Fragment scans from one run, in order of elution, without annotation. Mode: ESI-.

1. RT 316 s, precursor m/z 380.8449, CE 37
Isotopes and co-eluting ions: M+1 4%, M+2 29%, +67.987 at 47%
72.035	25
126.905	453
128.960	999

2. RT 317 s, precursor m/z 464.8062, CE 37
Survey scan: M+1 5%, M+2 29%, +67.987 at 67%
128.960	999
212.923	43

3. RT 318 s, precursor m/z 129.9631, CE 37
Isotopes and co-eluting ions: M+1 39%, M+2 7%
51.001	811
67.271	874
80.666	999
91.156	963

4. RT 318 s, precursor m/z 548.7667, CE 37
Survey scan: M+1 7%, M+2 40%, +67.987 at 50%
70.991	47
128.960	999
212.921	75
296.884	69

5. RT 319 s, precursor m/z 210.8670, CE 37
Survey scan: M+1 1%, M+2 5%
70.496	46
70.500	110
126.905	999

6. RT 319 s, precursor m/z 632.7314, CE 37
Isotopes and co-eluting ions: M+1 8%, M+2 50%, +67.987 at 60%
128.960	999
212.921	95
296.883	149

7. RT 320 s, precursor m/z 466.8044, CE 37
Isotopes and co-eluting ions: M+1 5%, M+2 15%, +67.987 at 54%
71.052	88
128.960	999
130.957	183

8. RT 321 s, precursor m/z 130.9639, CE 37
51.491	506
72.373	999
75.380	493
85.236	563
101.764	549
110.330	521

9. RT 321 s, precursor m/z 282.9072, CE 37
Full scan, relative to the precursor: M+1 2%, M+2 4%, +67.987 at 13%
55.204	44
112.818	47
112.986	999
118.403	40
177.158	52
181.096	50

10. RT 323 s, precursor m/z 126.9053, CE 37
126.905	999

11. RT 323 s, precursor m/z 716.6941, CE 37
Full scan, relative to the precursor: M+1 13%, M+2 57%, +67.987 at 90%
128.960	999
212.922	94
296.884	193
380.844	40
476.472	22

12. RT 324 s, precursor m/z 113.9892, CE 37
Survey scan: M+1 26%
53.845	467
58.647	479
60.064	435
72.394	999
82.057	491
91.301	423

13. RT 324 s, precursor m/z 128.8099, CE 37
51.165	511
64.614	528
72.390	999
73.585	516
81.528	598

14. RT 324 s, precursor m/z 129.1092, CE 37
65.198	999
118.167	908

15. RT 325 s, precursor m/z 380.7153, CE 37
126.905	299
128.960	999
380.715	41

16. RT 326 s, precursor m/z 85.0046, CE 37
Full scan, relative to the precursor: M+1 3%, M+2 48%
54.280	202
59.192	166
68.387	182
72.475	214
73.000	183
73.648	167
77.094	181
85.005	999

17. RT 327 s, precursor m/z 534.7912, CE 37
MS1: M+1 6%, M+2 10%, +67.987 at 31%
73.039	38
112.986	999
128.960	275
130.012	28
196.948	45
198.946	36
439.858	31
447.197	30
498.708	29

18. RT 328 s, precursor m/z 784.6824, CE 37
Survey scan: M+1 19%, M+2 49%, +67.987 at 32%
112.986	999
128.960	471
141.947	26
196.948	163
280.908	308
364.872	65
530.883	35

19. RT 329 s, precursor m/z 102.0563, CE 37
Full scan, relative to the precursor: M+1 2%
59.132	419
71.911	999
87.906	418
102.057	446

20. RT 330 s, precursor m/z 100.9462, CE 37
51.346	27
51.728	34
100.946	999

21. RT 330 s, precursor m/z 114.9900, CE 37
58.356	554
62.638	472
72.142	999
97.193	471

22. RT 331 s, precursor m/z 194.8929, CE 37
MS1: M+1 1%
73.519	23
75.160	20
111.278	23
126.905	999
136.738	22
185.572	22

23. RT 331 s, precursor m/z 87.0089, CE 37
55.437	982
59.740	999
66.596	992
78.790	930

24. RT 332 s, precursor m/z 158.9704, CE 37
64.239	51
75.009	999
85.710	55
96.486	57
107.873	59
125.595	55
139.071	56

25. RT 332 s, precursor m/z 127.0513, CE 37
126.905	999

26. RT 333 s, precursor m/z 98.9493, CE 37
71.627	43
71.631	14
82.954	22
88.912	11
97.382	11
98.949	999

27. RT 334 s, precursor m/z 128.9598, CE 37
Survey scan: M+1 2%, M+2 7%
52.641	804
65.773	848
78.362	999
83.721	798
88.953	833
120.655	954

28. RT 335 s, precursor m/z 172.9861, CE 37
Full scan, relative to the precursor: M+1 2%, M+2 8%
57.288	33
72.741	40
76.364	29
89.025	999
92.632	35
96.255	31
128.990	33
146.477	30
147.865	29
160.221	30

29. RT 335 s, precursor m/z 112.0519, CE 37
71.897	123
112.052	999

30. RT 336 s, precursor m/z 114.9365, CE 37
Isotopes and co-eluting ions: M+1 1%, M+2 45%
73.677	45
74.823	38
74.838	37
114.937	999

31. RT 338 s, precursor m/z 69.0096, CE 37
54.681	386
55.916	372
69.010	999

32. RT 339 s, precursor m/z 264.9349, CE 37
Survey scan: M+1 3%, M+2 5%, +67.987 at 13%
50.220	33
62.459	32
64.113	30
70.542	30
72.356	62
82.939	28
110.527	29
112.986	999

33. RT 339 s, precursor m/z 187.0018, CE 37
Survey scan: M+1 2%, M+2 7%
59.014	319
74.025	117
101.072	24
103.040	999

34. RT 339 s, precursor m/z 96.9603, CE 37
53.350	39
65.285	37
79.957	52
96.960	999

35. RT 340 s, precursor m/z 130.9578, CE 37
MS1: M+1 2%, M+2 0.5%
54.035	230
71.375	999
102.975	297
123.507	296

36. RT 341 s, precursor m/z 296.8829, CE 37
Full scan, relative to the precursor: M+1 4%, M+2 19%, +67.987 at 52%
72.220	29
128.960	999

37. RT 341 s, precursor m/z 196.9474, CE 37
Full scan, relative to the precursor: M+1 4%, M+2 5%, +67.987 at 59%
53.852	34
54.313	34
62.905	39
110.537	38
112.986	999
135.364	35

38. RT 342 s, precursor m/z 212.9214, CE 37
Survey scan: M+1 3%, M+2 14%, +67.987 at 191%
53.877	52
76.853	58
93.770	53
122.015	58
126.906	661
128.960	999
165.351	53
167.458	56

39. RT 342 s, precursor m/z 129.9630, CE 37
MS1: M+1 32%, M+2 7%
60.799	662
72.350	680
72.948	999

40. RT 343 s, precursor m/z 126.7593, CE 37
126.905	999

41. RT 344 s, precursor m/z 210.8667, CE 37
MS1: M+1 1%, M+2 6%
70.614	77
126.905	999

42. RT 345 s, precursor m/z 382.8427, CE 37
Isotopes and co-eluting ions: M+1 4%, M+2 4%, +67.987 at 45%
55.629	100
57.265	102
73.651	92
85.028	104
89.798	119
101.675	112
115.245	105
128.960	999
130.958	159
156.414	119
212.581	104

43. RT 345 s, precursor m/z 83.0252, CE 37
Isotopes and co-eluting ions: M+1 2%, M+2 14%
70.586	999
73.401	102
79.510	111
83.025	805

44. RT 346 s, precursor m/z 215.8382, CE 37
126.905	478
163.801	43
178.178	36
215.838	999

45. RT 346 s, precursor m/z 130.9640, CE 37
54.881	999
63.491	962
77.109	903
110.644	984
117.386	988

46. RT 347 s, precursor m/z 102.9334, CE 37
59.014	999

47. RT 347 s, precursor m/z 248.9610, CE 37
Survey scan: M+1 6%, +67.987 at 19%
56.290	58
69.235	61
112.986	999
139.553	56
174.261	62
201.444	75

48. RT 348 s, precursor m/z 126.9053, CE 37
126.905	999
127.049	6

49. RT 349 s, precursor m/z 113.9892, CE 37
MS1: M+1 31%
69.030	154
71.029	999
73.441	134
93.562	120

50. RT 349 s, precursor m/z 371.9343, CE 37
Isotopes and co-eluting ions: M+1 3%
67.014	49
126.905	999
253.004	56
293.128	70
325.305	51
359.267	59

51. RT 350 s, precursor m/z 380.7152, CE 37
126.905	999
128.960	158
380.715	120

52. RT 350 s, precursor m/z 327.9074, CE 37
51.690	51
59.723	51
62.255	54
77.847	53
109.768	48
126.905	999

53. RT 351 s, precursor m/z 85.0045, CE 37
71.872	543
75.678	120
85.005	999

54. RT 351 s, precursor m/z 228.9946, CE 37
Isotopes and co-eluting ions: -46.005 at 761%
52.037	719
53.204	763
74.527	861
96.247	749
131.908	863
133.193	823
142.465	818
155.504	999
218.678	783

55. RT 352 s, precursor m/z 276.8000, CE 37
103.984	50
126.905	999
144.191	52
276.800	895

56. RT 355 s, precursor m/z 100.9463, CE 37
57.035	7
84.951	44
100.946	999

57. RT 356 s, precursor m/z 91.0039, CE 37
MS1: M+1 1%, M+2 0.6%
52.241	516
60.425	468
62.398	447
72.140	999
80.062	533

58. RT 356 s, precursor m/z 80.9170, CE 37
80.917	999

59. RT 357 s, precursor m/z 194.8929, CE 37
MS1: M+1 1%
126.905	999
194.893	42

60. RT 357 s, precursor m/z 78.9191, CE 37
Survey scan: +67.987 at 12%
72.082	6
78.919	999

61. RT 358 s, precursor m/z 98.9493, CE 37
82.955	33
98.949	999

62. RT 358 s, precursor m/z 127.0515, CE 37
126.905	999

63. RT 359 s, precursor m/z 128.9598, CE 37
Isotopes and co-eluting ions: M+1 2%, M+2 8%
59.778	805
62.419	694
72.630	999
82.762	735
88.563	614
90.338	764

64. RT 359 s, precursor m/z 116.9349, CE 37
57.612	69
73.029	98
116.935	999

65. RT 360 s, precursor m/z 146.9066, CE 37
64.639	84
72.809	101
72.812	115
73.719	82
78.919	999
81.344	90
120.951	96
143.769	98

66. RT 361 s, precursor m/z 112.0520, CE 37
58.286	106
58.754	101
74.733	103
87.814	120
87.860	99
89.781	103
112.052	999

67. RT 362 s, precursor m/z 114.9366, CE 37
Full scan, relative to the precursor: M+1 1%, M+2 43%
60.504	30
77.931	29
87.363	32
95.242	29
97.672	26
114.936	999

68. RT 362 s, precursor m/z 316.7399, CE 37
109.880	78
112.986	280
120.109	65
126.905	256
144.023	57
171.078	65
209.133	61
247.017	68
316.741	999

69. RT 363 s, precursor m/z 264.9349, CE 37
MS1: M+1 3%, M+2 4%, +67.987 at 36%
98.949	26
112.986	999
126.906	21

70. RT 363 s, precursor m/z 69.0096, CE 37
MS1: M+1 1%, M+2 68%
57.923	668
60.961	817
62.113	555
69.010	999

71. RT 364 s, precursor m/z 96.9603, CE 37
57.568	130
58.393	135
58.860	130
69.755	128
72.672	186
96.960	999

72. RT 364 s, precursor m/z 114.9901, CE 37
60.843	999
78.362	917
79.446	821
86.282	841
97.293	846

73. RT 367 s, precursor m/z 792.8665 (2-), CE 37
112.986	999
180.974	160
248.961	650
316.949	472
384.937	243
452.925	86
520.913	25

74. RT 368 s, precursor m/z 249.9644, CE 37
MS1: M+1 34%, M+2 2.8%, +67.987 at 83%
112.986	991
113.989	999

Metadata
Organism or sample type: Mus musculus
Instrument: Thermo Q Exactive Plus Orbitrap
Preparation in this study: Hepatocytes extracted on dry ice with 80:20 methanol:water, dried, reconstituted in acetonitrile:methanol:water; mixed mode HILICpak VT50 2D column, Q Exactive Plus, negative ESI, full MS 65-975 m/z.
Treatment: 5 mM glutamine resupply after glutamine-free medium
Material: primary hepatocytes
Time: 60 min after glutamine
Genotype: wild type
This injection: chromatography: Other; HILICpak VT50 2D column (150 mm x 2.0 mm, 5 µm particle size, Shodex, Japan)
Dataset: GLS2KO vs WT mouse hepatocytes
